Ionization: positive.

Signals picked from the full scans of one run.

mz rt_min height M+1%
541.551 16.03 2.0e1 -
718.721 16.03 1.8e1 -
563.548 16.04 2.6e1 -
145.962 16.04 1.8e1 -
516.460 16.04 1.2e1 -
146.988 16.05 3.7e1 -
615.567 16.05 2.0e1 -
505.463 16.05 9.1e0 -
124.094 16.05 8.1e0 -
451.409 16.05 7.1e0 -
648.653 16.06 4.1e1 -
551.545 16.06 2.5e1 -
496.497 16.06 2.2e1 -
531.473 16.06 9.6e0 -
638.669 16.07 4.6e1 -
574.543 16.07 4.1e1 -
688.683 16.07 2.7e1 -
651.674 16.07 2.7e1 -
706.699 16.07 2.1e1 -
523.517 16.07 1.8e1 -
731.738 16.07 9.1e0 -
103.965 16.08 2.4e1 -
142.994 16.08 1.6e1 -
691.676 16.08 1.4e1 -
391.289 16.08 1.2e1 -
644.624 16.08 3.2e1 -
684.662 16.08 2.1e1 -
702.702 16.08 1.7e1 -
217.114 16.08 1.6e1 -
393.311 16.08 9.1e0 -
629.603 16.09 2.0e1 -
710.698 16.09 2.0e1 -
145.956 16.09 1.1e1 -
723.732 16.09 8.1e0 -
173.082 16.09 5.1e0 -
540.561 16.10 4.1e1 -
522.515 16.10 4.1e1 -
602.575 16.10 3.9e1 -
593.588 16.10 3.7e1 -
630.600 16.10 3.2e1 -
